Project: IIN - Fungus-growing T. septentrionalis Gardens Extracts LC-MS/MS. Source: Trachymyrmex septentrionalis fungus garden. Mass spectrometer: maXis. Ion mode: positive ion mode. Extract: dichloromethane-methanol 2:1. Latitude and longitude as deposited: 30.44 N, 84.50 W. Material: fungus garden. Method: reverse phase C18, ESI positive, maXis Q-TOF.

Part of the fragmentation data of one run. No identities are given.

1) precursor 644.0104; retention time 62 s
strong (>30%): 602.0304 644.0095
medium (5-30%): 128.0667 222.9815 393.9289 475.9950 477.9966 498.0610 619.9355 622.0358

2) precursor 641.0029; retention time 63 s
strong (>30%): 602.0286
medium (5-30%): 317.1043 392.9144 454.0125 455.9503 463.1580 501.8229 507.8169 583.5146 631.0228

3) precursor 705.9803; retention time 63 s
strong (>30%): 602.0156 644.0071 705.9838
medium (5-30%): 393.9729 441.9993 582.0184 603.0156 643.9205 645.0325 685.9760

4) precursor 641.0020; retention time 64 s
strong (>30%): 602.0264 641.0013
medium (5-30%): 290.9853 326.1673 506.0420 562.0034 603.0402 617.9565 619.9572 620.9860

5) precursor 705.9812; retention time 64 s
strong (>30%): 518.0059 602.0242 643.9998 645.0157 705.9783
medium (5-30%): 561.9922 582.0168 603.0248 622.0224 646.0613

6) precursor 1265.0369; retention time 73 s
strong (>30%): 644.0095
medium (5-30%): 549.1052 623.6003 643.9521 645.0167 646.0151 796.3583 818.7372 1003.5319 1153.9119

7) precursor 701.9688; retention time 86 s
strong (>30%): 644.0090
medium (5-30%): 268.9853 284.8736 296.9007 365.0337 601.9242 602.0095 603.0366 657.9277 685.9934

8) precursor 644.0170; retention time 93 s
strong (>30%): 602.0226 644.0172
medium (5-30%): 265.9379 330.9494 335.9883 353.9658 395.9762 468.0333 518.0076 541.0115

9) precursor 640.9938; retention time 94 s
strong (>30%): 601.9454 602.0227
medium (5-30%): 190.8981 203.0279 327.9737 328.9691 478.0251 521.9549 562.0773 603.0621

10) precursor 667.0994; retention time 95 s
strong (>30%): 622.0195
medium (5-30%): 540.0014 623.0411
weak (<5%): 455.9778 477.9761 539.9465 558.0088 624.0434

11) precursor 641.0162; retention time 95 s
strong (>30%): 582.0054 602.0120 603.0192
medium (5-30%): 124.0003 279.9679 290.9709 378.9715 538.8644 561.9910 622.0178

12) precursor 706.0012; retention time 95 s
strong (>30%): 602.0167 643.9984
medium (5-30%): 333.0208 377.8766 505.9152 573.9196 622.0112 645.0172 685.7798 686.9799

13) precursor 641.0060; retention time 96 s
strong (>30%): 602.0121 602.0372
medium (5-30%): 182.0667 280.9769 292.6951 299.6749 518.0038 582.0198 582.0480 603.0403

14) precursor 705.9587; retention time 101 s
strong (>30%): 400.0912 643.9250 644.0000 644.1100 644.9158 644.9866
medium (5-30%): 491.9602 601.9499 621.9113 680.0545

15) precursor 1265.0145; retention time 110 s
strong (>30%): 644.0312
medium (5-30%): 619.9559 628.6833 644.1104 645.0207 645.0750 645.1225 788.3026 882.4029 1110.5750

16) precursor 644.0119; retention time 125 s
strong (>30%): 602.0324 644.0113
medium (5-30%): 218.9256 270.9937 344.0847 432.9517 434.0016 439.9084 486.8503 582.0272

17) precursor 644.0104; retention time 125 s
strong (>30%): 602.0122 602.0446 644.0049
medium (5-30%): 127.9878 414.9758 474.0043 498.0159 562.0148 582.0267 641.4955

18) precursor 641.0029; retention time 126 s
strong (>30%): 602.0225 640.9965
medium (5-30%): 350.9506 477.9697 526.8381 550.7664 581.9924 582.0406 602.9969 603.0477

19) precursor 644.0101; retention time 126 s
strong (>30%): 602.0134 644.0057
medium (5-30%): 125.9930 300.9750 442.9089 455.9968 539.9966 604.0554 619.9583 639.9941

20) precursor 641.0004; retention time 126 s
strong (>30%): 602.0125
medium (5-30%): 356.0339 373.9814 384.9703 400.0502 432.9763 517.9940 582.0419 603.0201 604.0197

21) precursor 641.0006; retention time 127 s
strong (>30%): 602.0309
medium (5-30%): 289.9844 336.2766 371.9775 477.9965 518.0100 540.0223 601.8291 603.0302 603.0652

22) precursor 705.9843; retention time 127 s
strong (>30%): 602.0364 644.0084 705.9897
medium (5-30%): 140.0741 159.0669 339.0098 399.0591 533.6647 603.0035 698.0787

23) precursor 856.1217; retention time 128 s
strong (>30%): 644.0131
medium (5-30%): 174.9943 196.8538 233.0706 235.0921 495.1203 602.0566 645.0237 728.0020 753.9069

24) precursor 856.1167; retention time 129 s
strong (>30%): 644.0079
medium (5-30%): 233.0487 235.0897 334.1252 462.0615 485.2358 643.9106 644.9762 677.9894 786.0786

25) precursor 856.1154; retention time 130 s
strong (>30%): 644.0151
medium (5-30%): 212.8762 514.5113 564.6801 568.8206 573.0276 622.0526 628.1914 643.9311 645.0121

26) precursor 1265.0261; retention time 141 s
strong (>30%): 644.0065
medium (5-30%): 534.8693 573.8453 575.8724 632.0048 645.0193 1032.0956 1074.4702 1110.6870 1148.0519

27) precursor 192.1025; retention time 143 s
strong (>30%): 108.0771 134.0298 149.0910 150.0908 174.0964
medium (5-30%): 107.0738 117.0426 134.0610 135.0627 181.0586

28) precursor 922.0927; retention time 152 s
strong (>30%): 301.0727
medium (5-30%): 301.1316 302.0768 303.0649 323.0705 548.5120 582.1619 631.8869 643.9995 706.9677

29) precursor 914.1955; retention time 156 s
strong (>30%): 293.1641
medium (5-30%): 248.9694 290.1794 291.1556 294.1727 554.0085 629.1899 644.0205 690.0842 697.0702

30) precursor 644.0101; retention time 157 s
strong (>30%): 602.0303 644.0110
medium (5-30%): 345.0754 382.0302 450.9738 497.0016 509.2373 560.0001 582.0266 609.0484

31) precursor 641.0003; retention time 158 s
strong (>30%): 602.0194 603.0192
medium (5-30%): 400.1984 428.7826 527.7453 538.0070 539.9970 549.1025 602.1752 640.9937

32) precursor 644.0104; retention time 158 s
strong (>30%): 602.0161 640.9883 644.0067
medium (5-30%): 280.9694 457.9093 457.9780 518.0125 547.1204 562.9005 603.0170

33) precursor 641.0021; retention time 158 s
strong (>30%): 602.0322
medium (5-30%): 233.1576 371.0128 371.9570 373.0177 490.0111 525.0433 531.0032 603.0448 641.0072

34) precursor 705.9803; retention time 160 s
strong (>30%): 644.0152 705.9905
medium (5-30%): 155.0115 323.2210 445.0821 474.9746 582.0074 602.0229 637.9931 685.9958

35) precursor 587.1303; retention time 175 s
strong (>30%): 558.0139 569.1057 587.1348
medium (5-30%): 116.0453 223.1217 467.0765 497.1023 551.1052 569.0526 569.1543

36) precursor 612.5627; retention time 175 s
strong (>30%): 177.1163 235.0367 242.0345 284.0469 293.0623 302.0441 358.0391 371.0644 382.0638 441.0419

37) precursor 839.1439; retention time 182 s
strong (>30%): 218.1133
medium (5-30%): 219.1179 220.1166 622.0346
weak (<5%): 219.0710 219.0905 228.8787 354.9355 508.5307 721.8717

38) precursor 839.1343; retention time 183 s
strong (>30%): 218.1088
medium (5-30%): 217.0807 218.1712 219.1176 453.1229 474.6608 533.1743 555.9914 621.9880 837.2991

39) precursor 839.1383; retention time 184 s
strong (>30%): 218.1111
medium (5-30%): 190.0800 311.8116 331.2172 413.1494 481.0942 525.0100 525.2182 790.3289 820.3908

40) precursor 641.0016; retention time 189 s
strong (>30%): 602.0284
medium (5-30%): 371.1150 377.9009 394.1165 451.1214 476.0019 601.9636 602.0950 603.0131 604.0457

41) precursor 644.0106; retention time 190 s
strong (>30%): 501.9883 602.0222 603.0377
medium (5-30%): 310.9951 339.1070 549.2783 562.0182 582.0017 621.2308 639.9774

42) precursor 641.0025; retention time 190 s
strong (>30%): 602.0170 641.0018
medium (5-30%): 300.9844 362.0962 456.0053 539.9563 540.9766 562.0106 582.0160 603.0206

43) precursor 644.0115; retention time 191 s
strong (>30%): 602.0201 603.0217 644.0082
medium (5-30%): 237.0844 289.0457 328.9809 396.0309 438.1941 562.0091 582.0365

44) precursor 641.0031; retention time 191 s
strong (>30%): 602.0287
medium (5-30%): 337.1047 338.1997 339.0393 356.0271 522.1763 599.9647 603.0276 619.9561 622.0403

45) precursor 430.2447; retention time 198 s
strong (>30%): 159.0620 216.1233
medium (5-30%): 102.0914 115.0429 123.1153 217.1219 242.1301 392.1621 428.2434 430.2449

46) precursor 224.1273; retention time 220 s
strong (>30%): 150.0890 195.0859
medium (5-30%): 97.9627 108.0826 109.0611 137.0858 143.0384 153.0510 196.0882 213.0141

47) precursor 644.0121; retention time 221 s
strong (>30%): 602.0193 644.0026
medium (5-30%): 125.9889 171.1413 203.0299 247.9696 361.1941 582.0193 603.0118 619.9725

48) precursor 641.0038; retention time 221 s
strong (>30%): 602.0055 602.0353 640.9971
medium (5-30%): 331.0870 370.2684 464.0762 470.9014 558.9202 569.5114 601.9045

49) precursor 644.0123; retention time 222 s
strong (>30%): 602.0191 644.0160
medium (5-30%): 298.2175 433.1398 455.9934 467.1668 530.1819 582.0246 603.0151 639.9788

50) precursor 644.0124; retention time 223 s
strong (>30%): 602.0237
medium (5-30%): 163.0047 309.0378 455.9859 542.0163 561.9995 583.0325 589.0995 622.0165 632.0177

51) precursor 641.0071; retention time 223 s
strong (>30%): 602.0229 641.0016
medium (5-30%): 115.9634 424.1442 449.0794 515.2220 518.0210 540.0499 568.5784 582.0085

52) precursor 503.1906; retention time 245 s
strong (>30%): 225.1229 311.0884 339.1242 357.1374
medium (5-30%): 99.0404 137.0903 151.0440 194.0864 311.1314 340.1303

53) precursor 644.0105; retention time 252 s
strong (>30%): 602.0284
medium (5-30%): 178.0137 320.9955 337.0932 353.9418 429.0701 513.5504 522.0162 582.0057 640.2946

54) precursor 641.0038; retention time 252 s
strong (>30%): 582.0441 602.0164 603.0358
medium (5-30%): 267.1642 459.2036 541.9766 569.0811 604.1650 631.0201 639.2358

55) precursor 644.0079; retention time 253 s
strong (>30%): 602.0255
medium (5-30%): 139.0786 243.0860 359.2443 456.0014 582.0278 619.9667 626.3887 640.0004 644.0125

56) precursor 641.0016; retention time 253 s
strong (>30%): 602.0222
medium (5-30%): 340.1044 345.7865 381.1919 540.0010 574.2805 601.9455 603.0390 622.0453 641.0076

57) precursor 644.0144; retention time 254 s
strong (>30%): 582.0108 602.0051
medium (5-30%): 191.9603 247.9851 285.0411 436.6604 443.0066 559.2544 561.9904 562.0150

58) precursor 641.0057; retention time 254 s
strong (>30%): 452.3239 602.0338
medium (5-30%): 274.9285 381.1388 390.3915 397.2999 414.9551 422.1294 601.9651 603.0098

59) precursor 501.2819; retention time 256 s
strong (>30%): 131.0850 133.0998 189.0884 216.1186 263.1573 281.1464 283.2020 353.0217 421.3302 499.3022

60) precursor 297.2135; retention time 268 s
strong (>30%): 195.1546
medium (5-30%): 109.1051 150.1085 150.1301 157.0491 167.0706 170.9249 178.1279 196.1164 196.1511
